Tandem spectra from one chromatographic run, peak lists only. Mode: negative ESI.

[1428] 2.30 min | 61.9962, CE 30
61.987 = 999

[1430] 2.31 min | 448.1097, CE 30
61.987 = 999

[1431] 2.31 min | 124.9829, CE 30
55.974 = 162
57.702 = 166
61.987 = 999
75.657 = 182
78.515 = 158
106.047 = 185

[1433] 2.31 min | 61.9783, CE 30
61.987 = 999

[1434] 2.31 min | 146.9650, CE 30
61.987 = 999
87.008 = 89

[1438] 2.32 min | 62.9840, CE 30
62.984 = 999
62.991 = 308

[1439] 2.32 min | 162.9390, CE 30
61.987 = 999
116.920 = 218

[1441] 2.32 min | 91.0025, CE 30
51.444 = 999
64.886 = 821

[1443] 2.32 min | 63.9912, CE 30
63.991 = 999

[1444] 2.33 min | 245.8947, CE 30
61.987 = 999
199.901 = 409
245.895 = 427

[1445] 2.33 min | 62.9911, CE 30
62.984 = 999
62.991 = 294

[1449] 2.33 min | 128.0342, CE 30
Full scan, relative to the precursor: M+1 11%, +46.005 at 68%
50.188 = 21
58.779 = 20
74.522 = 21
93.016 = 21
93.072 = 21
101.418 = 21
128.034 = 999

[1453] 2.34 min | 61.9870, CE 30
61.987 = 999

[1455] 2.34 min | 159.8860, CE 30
61.987 = 999
113.893 = 33
113.925 = 346
159.886 = 565

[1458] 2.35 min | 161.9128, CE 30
61.987 = 119
115.920 = 999
161.913 = 309

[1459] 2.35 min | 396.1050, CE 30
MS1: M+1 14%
61.987 = 999

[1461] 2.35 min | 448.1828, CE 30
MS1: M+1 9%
61.987 = 999

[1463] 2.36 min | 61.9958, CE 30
61.987 = 999

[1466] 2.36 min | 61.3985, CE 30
61.399 = 999
61.584 = 116
61.659 = 157
61.853 = 824

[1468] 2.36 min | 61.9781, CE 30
61.987 = 999

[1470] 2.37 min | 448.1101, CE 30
61.987 = 999

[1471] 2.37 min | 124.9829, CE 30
61.987 = 999
62.709 = 476
80.248 = 554
87.371 = 518
94.942 = 581

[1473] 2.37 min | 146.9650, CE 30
61.987 = 999
87.008 = 34

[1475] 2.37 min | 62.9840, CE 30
62.984 = 999
62.991 = 299

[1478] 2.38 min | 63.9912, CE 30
63.991 = 999

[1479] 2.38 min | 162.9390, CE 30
61.987 = 999
116.920 = 233

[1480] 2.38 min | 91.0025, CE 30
56.347 = 695
59.634 = 723
85.904 = 847
88.580 = 999

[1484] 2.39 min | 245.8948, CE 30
61.987 = 999
199.901 = 376
245.895 = 387

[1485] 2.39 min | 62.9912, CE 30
62.984 = 999
62.991 = 292

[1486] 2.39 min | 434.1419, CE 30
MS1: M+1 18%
61.987 = 999
279.111 = 46
294.135 = 211
371.146 = 39

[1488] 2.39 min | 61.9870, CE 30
61.987 = 999

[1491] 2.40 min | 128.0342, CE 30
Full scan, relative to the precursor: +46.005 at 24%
54.013 = 16
63.114 = 20
65.742 = 16
74.260 = 17
128.034 = 999

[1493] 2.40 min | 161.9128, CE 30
61.987 = 91
115.920 = 999
161.913 = 307

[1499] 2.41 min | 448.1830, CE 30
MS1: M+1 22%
61.987 = 999

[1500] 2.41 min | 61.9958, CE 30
61.987 = 999

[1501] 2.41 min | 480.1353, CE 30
61.987 = 999

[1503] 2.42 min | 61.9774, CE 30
61.987 = 999

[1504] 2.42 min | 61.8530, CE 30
61.987 = 999

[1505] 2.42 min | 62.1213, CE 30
61.987 = 999

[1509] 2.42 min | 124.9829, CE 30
52.263 = 271
61.987 = 999
82.965 = 291
84.778 = 267
110.153 = 294

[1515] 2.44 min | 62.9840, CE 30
62.984 = 999
62.991 = 301

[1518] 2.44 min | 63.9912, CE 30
63.991 = 999

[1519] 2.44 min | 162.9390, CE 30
61.987 = 999
116.920 = 245

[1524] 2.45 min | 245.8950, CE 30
61.987 = 999
199.901 = 400
245.895 = 444

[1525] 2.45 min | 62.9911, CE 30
62.984 = 999
62.991 = 291

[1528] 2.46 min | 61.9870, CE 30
61.987 = 999

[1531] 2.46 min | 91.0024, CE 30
57.950 = 902
59.076 = 999
59.928 = 810
59.961 = 865
64.096 = 907
67.009 = 944
69.973 = 835
71.933 = 850
74.108 = 917
75.993 = 809

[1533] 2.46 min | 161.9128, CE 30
61.987 = 100
115.920 = 999
161.913 = 310

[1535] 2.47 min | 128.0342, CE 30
50.273 = 17
79.116 = 16
87.403 = 17
128.034 = 999

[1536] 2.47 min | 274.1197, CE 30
61.987 = 999

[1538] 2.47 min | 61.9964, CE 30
61.987 = 999

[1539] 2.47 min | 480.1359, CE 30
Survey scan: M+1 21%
61.987 = 999

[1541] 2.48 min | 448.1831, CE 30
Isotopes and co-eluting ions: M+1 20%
61.987 = 999

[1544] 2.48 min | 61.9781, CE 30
61.987 = 999

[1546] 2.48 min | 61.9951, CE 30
61.987 = 999

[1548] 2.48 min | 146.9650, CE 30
61.987 = 999

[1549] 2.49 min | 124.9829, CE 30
53.309 = 239
55.992 = 234
61.987 = 999
71.439 = 279
89.584 = 235
108.133 = 235

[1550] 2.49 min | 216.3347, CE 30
53.086 = 92
53.385 = 88
59.408 = 85
86.299 = 101
108.439 = 106
124.890 = 555
160.264 = 101
170.883 = 102
188.894 = 852
213.592 = 999

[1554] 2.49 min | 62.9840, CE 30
62.984 = 999
62.991 = 309

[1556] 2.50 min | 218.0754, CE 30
58.856 = 870
61.451 = 902
61.547 = 915
75.100 = 807
92.396 = 863
121.608 = 845
129.489 = 999
142.029 = 878
142.322 = 839
211.707 = 889

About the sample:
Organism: Arabidopsis thaliana
MS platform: Thermo Q Exactive HF hybrid Orbitrap
Sample: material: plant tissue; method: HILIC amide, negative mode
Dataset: Arabidopsis Nit1 knockout metabolomics
